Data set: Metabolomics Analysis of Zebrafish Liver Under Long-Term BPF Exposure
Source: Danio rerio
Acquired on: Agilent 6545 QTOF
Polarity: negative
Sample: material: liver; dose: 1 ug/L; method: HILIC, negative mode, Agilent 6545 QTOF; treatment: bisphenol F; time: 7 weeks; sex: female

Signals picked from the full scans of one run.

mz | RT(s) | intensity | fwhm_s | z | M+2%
78.9 | 285 | 6.8e3 | 8 | - | -
270.9 | 285 | 2.9e3 | 10 | - | -
254.9 | 285 | 2.0e3 | 8 | - | -
252.9 | 286 | 2.0e3 | 8 | - | -
283.3 | 286 | 7.4e2 | 22 | - | -
337.0 | 286 | 5.8e2 | 8 | - | -
171.0 | 289 | 8.6e2 | 11 | - | -
168.0 | 290 | 1.1e3 | 6 | - | -
116.9 | 290 | 9.5e2 | 12 | - | -
155.0 | 290 | 4.7e2 | 5 | - | -
211.0 | 291 | 2.3e3 | 4 | - | -
194.9 | 291 | 1.3e3 | 10 | - | -
110.0 | 291 | 1.0e3 | 8 | - | -
173.0 | 292 | 2.4e3 | 9 | - | -
153.0 | 292 | 6.9e2 | 5 | - | -
101.0 | 292 | 6.3e2 | 12 | - | -
154.9 | 292 | 5.6e2 | 8 | - | -
138.0 | 292 | 4.9e2 | 4 | - | -
375.1 | 293 | 6.8e2 | 9 | - | -
105.0 | 294 | 1.7e3 | 9 | - | -
171.1 | 294 | 8.8e2 | 5 | - | -
116.1 | 295 | 4.1e3 | 9 | 1 | -
256.1 | 295 | 3.9e3 | 5 | 1 | -
258.1 | 295 | 1.2e3 | 8 | - | -
171.1 | 296 | 9.2e2 | 5 | - | -
123.9 | 296 | 8.0e2 | 20 | - | -
348.9 | 296 | 6.7e2 | 15 | - | -
346.9 | 297 | 6.3e2 | 14 | - | -
125.9 | 297 | 5.7e2 | 19 | - | -
229.0 | 298 | 2.0e3 | 16 | - | -
114.1 | 299 | 5.6e3 | 8 | - | -
173.0 | 299 | 2.6e3 | 5 | - | -
197.8 | 299 | 1.4e3 | 7 | - | -
134.9 | 299 | 1.0e3 | 9 | - | -
175.1 | 299 | 6.5e2 | 7 | - | -
132.9 | 299 | 6.1e2 | 9 | - | -
246.1 | 299 | 5.6e2 | 10 | - | -
97.0 | 300 | 1.3e4 | 8 | - | -
227.0 | 300 | 5.6e3 | 15 | 1 | 10
99.0 | 300 | 3.7e3 | 8 | - | -
282.1 | 300 | 1.9e3 | 10 | - | -
195.8 | 300 | 1.2e3 | 8 | - | -
199.8 | 300 | 8.0e2 | 7 | - | -
132.0 | 300 | 7.8e2 | 9 | - | -
318.1 | 300 | 6.9e2 | 8 | - | -
134.9 | 300 | 6.5e2 | 10 | - | -
212.1 | 300 | 5.2e2 | 5 | - | -
208.9 | 301 | 4.2e3 | 15 | - | -
138.0 | 302 | 1.6e3 | 4 | - | -
212.0 | 302 | 1.4e3 | 8 | - | -
113.0 | 302 | 5.3e2 | 44 | - | -
215.0 | 303 | 1.2e3 | 10 | - | -
179.1 | 304 | 1.6e3 | 10 | - | -
111.0 | 304 | 1.2e3 | 8 | - | -
149.0 | 304 | 8.0e2 | 9 | - | -
81.0 | 304 | 6.5e2 | 12 | - | -
209.9 | 304 | 4.9e2 | 14 | - | -
226.0 | 304 | 4.7e2 | 14 | - | -
138.0 | 305 | 1.7e3 | 9 | - | -
292.1 | 306 | 6.1e2 | 12 | - | -
135.0 | 308 | 3.1e3 | 9 | - | -
191.0 | 310 | 2.4e3 | 59 | - | -
338.1 | 310 | 1.8e3 | 8 | - | -
129.0 | 311 | 1.5e3 | 59 | - | -
220.1 | 311 | 5.4e2 | 10 | - | -
173.0 | 313 | 6.3e3 | 27 | - | -
339.9 | 314 | 6.4e2 | 82 | - | -
132.0 | 314 | 5.5e2 | 9 | - | -
173.0 | 315 | 3.5e3 | 27 | 1 | 10
310.1 | 315 | 7.6e2 | 8 | - | -
250.1 | 315 | 6.8e2 | 9 | - | -
232.9 | 315 | 5.1e2 | 30 | - | -
337.9 | 316 | 1.3e3 | 94 | - | -
154.9 | 316 | 6.9e2 | 27 | - | -
184.1 | 316 | 5.6e2 | 69 | - | -
116.0 | 317 | 1.9e3 | 12 | - | -
171.0 | 318 | 5.5e2 | 69 | - | -
101.0 | 319 | 6.5e2 | 8 | - | -
417.2 | 320 | 8.5e2 | 7 | - | -
180.1 | 321 | 4.8e3 | 9 | 1 | -
354.0 | 321 | 9.9e2 | 10 | - | -
222.1 | 322 | 8.1e2 | 8 | - | -
165.0 | 323 | 4.2e3 | 9 | - | -
101.0 | 323 | 1.2e3 | 9 | - | -
236.1 | 328 | 1.5e3 | 9 | - | -
309.0 | 328 | 9.9e2 | 7 | - | -
135.0 | 329 | 1.9e4 | 8 | 1 | -
116.9 | 329 | 9.2e2 | 54 | - | -
327.1 | 329 | 8.9e2 | 8 | - | -
127.1 | 329 | 6.3e2 | 6 | - | -
239.0 | 329 | 4.9e2 | 7 | - | -
191.1 | 330 | 8.0e2 | 8 | - | -
102.1 | 332 | 7.8e2 | 9 | - | -
167.0 | 333 | 8.8e3 | 7 | 1 | -
335.1 | 333 | 1.8e3 | 7 | - | -
185.0 | 333 | 9.0e2 | 7 | - | -
154.0 | 335 | 2.0e3 | 9 | - | -
278.1 | 336 | 8.4e2 | 10 | - | -
385.0 | 337 | 6.3e2 | 10 | - | -
403.0 | 338 | 1.5e3 | 14 | 1 | -
283.2 | 338 | 6.1e2 | 27 | - | -
171.0 | 339 | 1.7e3 | 12 | - | -
390.1 | 339 | 1.3e3 | 9 | - | -
487.1 | 339 | 1.0e3 | 11 | - | -
307.0 | 339 | 6.2e2 | 11 | - | -
396.1 | 339 | 4.9e2 | 13 | - | -
203.1 | 340 | 2.8e5 | 11 | 1 | 1
415.1 | 340 | 7.7e3 | 7 | 1 | -
391.1 | 340 | 6.7e3 | 9 | 1 | -
104.0 | 340 | 5.9e3 | 43 | - | -
383.1 | 340 | 3.1e3 | 13 | 1 | -
99.0 | 340 | 2.7e3 | 14 | - | -
414.1 | 340 | 1.6e3 | 7 | - | -
113.0 | 340 | 1.4e3 | 12 | - | -
407.1 | 340 | 6.8e2 | 9 | - | -
185.0 | 341 | 5.0e2 | 9 | - | -
210.0 | 343 | 6.1e2 | 7 | - | -
395.1 | 344 | 2.7e3 | 16 | - | -
174.0 | 346 | 1.4e3 | 9 | - | -
245.0 | 347 | 4.9e3 | 7 | 1 | -
784.1 | 350 | 7.4e2 | 9 | - | -
85.0 | 350 | 4.7e2 | 17 | - | -
173.0 | 351 | 1.1e3 | 16 | - | -
242.1 | 352 | 5.8e2 | 15 | - | -
353.1 | 352 | 5.4e2 | 9 | - | -
161.0 | 353 | 3.1e3 | 12 | - | -
143.0 | 353 | 1.7e3 | 8 | - | -
147.0 | 353 | 1.3e3 | 57 | - | -
236.1 | 353 | 1.0e3 | 8 | - | -
349.2 | 353 | 5.7e2 | 9 | - | -
179.1 | 354 | 2.1e4 | 11 | 1 | -
89.0 | 354 | 1.3e4 | 12 | 1 | -
119.0 | 354 | 6.2e3 | 18 | 1 | -
359.1 | 354 | 6.0e3 | 9 | 1 | 14
367.1 | 354 | 3.6e3 | 10 | 1 | -
113.0 | 354 | 3.2e3 | 13 | - | -
101.0 | 354 | 2.6e3 | 14 | - | -
215.0 | 354 | 2.6e3 | 16 | - | -
227.0 | 354 | 7.9e2 | 17 | - | -
131.0 | 354 | 7.7e2 | 13 | - | -
195.1 | 355 | 4.3e3 | 9 | - | -
71.0 | 355 | 2.9e3 | 17 | - | -
547.2 | 355 | 1.2e3 | 6 | - | -
217.0 | 355 | 8.5e2 | 16 | - | -
366.1 | 355 | 7.0e2 | 11 | - | -
149.0 | 355 | 7.0e2 | 14 | - | -
225.1 | 355 | 5.6e2 | 11 | - | -
143.0 | 356 | 1.5e3 | 6 | - | -
209.0 | 356 | 7.9e2 | 53 | - | -
165.0 | 358 | 4.1e3 | 9 | - | -
298.1 | 359 | 2.5e4 | 6 | 1 | -
310.1 | 359 | 1.7e3 | 7 | - | -
174.0 | 359 | 1.5e3 | 14 | - | -
292.0 | 359 | 5.2e2 | 5 | - | -
118.1 | 360 | 3.3e4 | 7 | 1 | -
310.1 | 361 | 2.3e3 | 7 | - | -
292.1 | 361 | 1.3e3 | 7 | - | -
74.0 | 361 | 8.5e2 | 8 | - | -
383.1 | 361 | 6.1e2 | 7 | - | -
261.1 | 362 | 6.0e2 | 4 | - | -
88.0 | 363 | 2.8e4 | 7 | 1 | -
130.1 | 363 | 1.7e4 | 8 | 1 | -
304.1 | 363 | 9.2e2 | 4 | - | -
115.0 | 365 | 1.4e3 | 9 | - | -
87.0 | 365 | 1.4e3 | 9 | - | -
308.1 | 365 | 9.6e2 | 9 | - | -
175.0 | 366 | 9.4e4 | 8 | 1 | 1
351.1 | 366 | 3.1e3 | 6 | - | -
300.0 | 367 | 6.0e3 | 11 | 1 | -
359.0 | 368 | 1.4e3 | 7 | - | -
124.0 | 371 | 3.8e5 | 9 | 1 | 2
249.0 | 371 | 2.5e4 | 7 | 1 | 6
80.0 | 371 | 8.7e3 | 9 | 1 | -
318.1 | 371 | 2.2e3 | 8 | - | -
171.0 | 371 | 1.8e3 | 8 | - | -
168.0 | 371 | 8.9e2 | 8 | - | -
381.1 | 371 | 8.8e2 | 7 | - | -
624.1 | 371 | 7.3e2 | 13 | - | -
499.1 | 372 | 1.7e3 | 9 | - | -
239.1 | 372 | 8.2e2 | 9 | - | -
749.1 | 372 | 4.7e2 | 12 | - | -
999.1 | 372 | 4.7e2 | 9 | - | -
874.1 | 376 | 6.8e2 | 12 | - | -
195.0 | 378 | 2.9e3 | 5 | - | -
255.2 | 378 | 1.1e3 | 19 | - | -
808.1 | 380 | 9.9e2 | 8 | - | -
403.6 | 380 | 6.9e2 | 8 | - | -
298.0 | 382 | 1.9e3 | 6 | - | -
279.1 | 382 | 1.0e3 | 8 | - | -
572.1 | 382 | 8.4e2 | 7 | - | -
271.0 | 382 | 4.7e2 | 5 | - | -
83.0 | 383 | 5.7e2 | 31 | - | -
270.1 | 385 | 9.4e2 | 6 | - | -
154.1 | 386 | 5.3e3 | 13 | - | -
195.1 | 387 | 4.0e3 | 14 | - | -
145.1 | 388 | 4.3e4 | 8 | 1 | -
291.1 | 388 | 1.8e3 | 6 | - | -
127.1 | 389 | 1.2e3 | 9 | - | -
313.1 | 389 | 8.3e2 | 7 | - | -
302.1 | 391 | 1.6e3 | 8 | - | -
